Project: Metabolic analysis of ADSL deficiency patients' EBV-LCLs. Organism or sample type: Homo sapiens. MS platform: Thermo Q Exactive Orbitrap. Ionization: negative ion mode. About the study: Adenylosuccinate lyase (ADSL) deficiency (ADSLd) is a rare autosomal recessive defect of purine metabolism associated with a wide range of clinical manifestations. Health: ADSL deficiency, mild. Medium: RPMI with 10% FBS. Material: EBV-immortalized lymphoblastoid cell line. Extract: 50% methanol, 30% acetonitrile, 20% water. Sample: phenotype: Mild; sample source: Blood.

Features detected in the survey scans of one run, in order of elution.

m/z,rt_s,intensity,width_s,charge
310.997,559,2.7e5,24,-
124.000,559,2.4e5,20,-
124.122,559,2.2e5,9,-
564.998,559,1.6e5,19,-
124.031,559,9.8e4,5,-
106.981,559,8.4e4,13,-
155.035,559,6.3e4,159,-
198.023,559,5.2e4,9,-
139.076,559,5.2e4,20,-
167.054,559,5.1e4,8,-
375.950,560,3.4e5,25,1
418.001,560,3.2e5,19,-
124.016,560,1.7e5,9,-
345.098,560,1.5e5,19,-
94.030,560,1.2e5,100,-
194.049,560,9.4e4,13,-
690.013,560,8.1e4,18,-
94.993,560,7.8e4,39,-
223.109,560,5.9e4,51,-
336.099,560,5.1e4,18,-
297.244,560,4.8e4,18,-
416.962,564,7.4e4,9,-
377.947,564,5.3e4,14,-
88.040,565,4.3e5,5,-
208.985,565,2.7e5,13,-
269.965,565,2.0e5,15,-
242.104,565,1.4e5,103,-
436.114,565,9.8e4,8,-
335.936,565,7.5e4,9,-
141.019,565,5.1e4,39,-
85.004,566,1.1e5,44,-
317.041,566,7.8e4,6,-
260.129,566,6.4e4,42,-
121.041,566,5.8e4,43,-
364.093,568,3.8e5,15,-
277.048,568,3.5e5,10,-
321.050,568,1.2e5,10,-
130.059,568,7.6e4,10,-
94.977,568,7.0e4,30,-
172.024,568,5.2e4,49,-
189.088,568,4.9e4,8,-
258.982,569,1.3e5,14,-
170.102,569,1.0e5,45,-
349.162,569,9.2e4,13,-
417.189,569,7.3e4,19,-
140.035,569,6.8e4,77,-
411.091,569,5.8e4,39,-
255.088,569,5.4e4,46,-
260.980,570,1.2e5,13,-
131.048,570,7.4e4,13,-
276.008,570,6.8e4,9,-
219.088,570,6.3e4,49,-
94.990,570,6.1e4,15,-
208.098,570,5.2e4,34,-
137.001,570,5.1e4,11,-
204.019,570,4.9e4,9,-
304.017,572,6.5e5,14,-
170.043,572,4.8e5,13,-
283.091,572,3.4e5,10,-
214.033,572,1.8e5,14,-
242.052,572,1.8e5,14,-
298.115,572,1.3e5,15,-
83.036,572,8.6e4,45,-
254.026,572,8.2e4,13,-
226.039,572,6.9e4,13,-
153.056,572,5.8e4,71,-
111.009,572,5.1e4,38,-
95.980,573,5.6e5,49,-
261.109,573,1.0e5,11,-
215.029,573,7.3e4,10,-
241.108,573,5.5e4,43,-
125.900,574,3.8e5,32,-
76.970,574,3.5e5,23,-
215.033,574,2.3e5,15,-
208.935,574,1.6e5,30,-
194.059,574,9.7e4,16,-
341.980,574,8.6e4,10,-
217.030,574,8.4e4,15,-
158.046,574,8.2e4,15,-
100.004,574,7.3e4,42,-
210.932,574,6.9e4,21,-
214.072,574,6.0e4,39,-
463.194,574,5.5e4,14,-
268.740,574,5.3e4,56,-
123.045,574,4.8e4,20,-
164.035,575,2.6e5,48,-
370.136,575,1.7e5,13,-
114.936,575,8.8e4,33,-
229.083,575,7.2e4,26,-
220.083,575,7.2e4,37,-
202.072,575,5.6e4,11,-
239.077,577,3.9e5,19,1
283.103,577,1.5e5,11,-
250.037,577,9.1e4,43,-
305.085,577,5.4e4,8,-
154.947,578,5.5e5,38,-
231.099,578,5.1e4,18,-
258.009,579,2.4e5,14,-
275.054,579,2.3e5,19,-
112.052,579,1.2e5,25,-
262.006,579,9.7e4,14,-
181.072,579,9.1e4,35,-
358.136,579,7.6e4,14,-
334.126,579,5.0e4,6,-
444.200,579,5.0e4,31,-
302.073,580,4.8e5,18,-
192.037,580,2.6e5,13,-
149.046,580,2.4e5,23,-
193.072,580,1.7e5,73,-
321.002,580,1.5e5,20,-
319.004,580,1.4e5,20,-
141.056,580,8.1e4,128,-
221.067,580,7.9e4,24,-
186.020,580,6.4e4,9,-
236.027,580,5.9e4,10,-
264.161,580,5.9e4,39,-
477.210,580,5.6e4,16,-
283.155,580,5.1e4,39,-
154.051,580,5.0e4,58,-
173.118,580,4.9e4,24,-
283.114,582,1.8e5,10,-
214.045,582,1.0e5,15,-
341.150,582,9.2e4,11,-
409.184,582,8.2e4,13,-
205.072,582,7.8e4,39,-
103.015,582,7.2e4,38,-
343.064,582,6.8e4,25,-
147.030,583,4.8e5,43,-
394.147,583,2.0e5,11,-
288.120,583,1.7e5,15,-
162.077,583,1.6e5,13,-
328.028,583,1.3e5,19,-
298.001,583,8.0e4,14,-
305.096,583,7.7e4,9,-
245.067,583,5.4e4,29,-
337.907,583,5.0e4,49,-
312.012,583,4.8e4,13,-
125.900,584,2.8e5,8,-
120.046,584,8.2e4,45,-
209.082,584,6.4e4,25,-
307.114,584,5.7e4,8,-
283.078,584,5.6e4,37,-
166.040,584,4.8e4,35,-
159.066,585,2.0e5,164,-
176.044,585,1.3e5,24,-
256.096,585,8.8e4,15,-
231.088,585,7.9e4,40,-
225.077,585,6.2e4,43,-
211.061,585,5.6e4,96,-
305.176,585,5.1e4,15,-
219.161,585,5.1e4,33,-
139.077,585,5.0e4,23,-
171.006,587,4.3e5,14,-
348.097,587,3.7e5,16,-
197.022,587,8.1e4,14,-
139.040,587,6.0e4,43,-
87.020,587,5.6e4,66,-
216.037,587,5.2e4,18,-
285.537,588,3.1e5,14,2
219.167,588,1.1e5,44,-
294.904,588,8.8e4,32,-
261.064,588,8.6e4,11,-
140.978,588,8.4e4,44,-
155.947,588,7.7e4,32,-
94.984,588,7.3e4,22,-
239.040,588,6.0e4,19,-
259.083,588,5.6e4,49,-
594.063,589,1.9e5,10,-
206.950,589,8.4e4,39,-
117.929,589,4.8e4,38,-
122.968,590,1.4e5,48,-
126.905,590,1.4e5,44,-
96.985,590,1.1e5,47,-
241.012,590,1.1e5,14,-
319.100,590,1.0e5,16,-
285.064,590,9.5e4,14,-
126.056,590,7.0e4,43,-
94.985,590,6.6e4,9,-
253.145,590,6.2e4,40,-
155.059,590,5.4e4,21,-
233.103,590,5.3e4,22,-
134.047,592,1.8e5,53,-
359.956,592,1.8e5,13,1
282.977,592,1.1e5,13,-
249.109,592,8.5e4,16,-
234.922,592,7.0e4,34,-
277.145,592,6.4e4,44,-
232.925,593,5.3e5,38,-
148.005,593,2.7e5,14,-
78.919,593,2.4e5,42,-
156.943,593,1.4e5,43,-
319.942,593,1.3e5,14,-
94.993,593,8.7e4,13,-
279.007,593,6.4e4,6,-
219.190,593,5.7e4,37,-
203.093,593,5.2e4,35,-
486.221,593,5.2e4,14,-
96.978,594,4.0e5,186,-
174.955,594,2.8e5,40,-
239.014,594,2.3e5,9,-
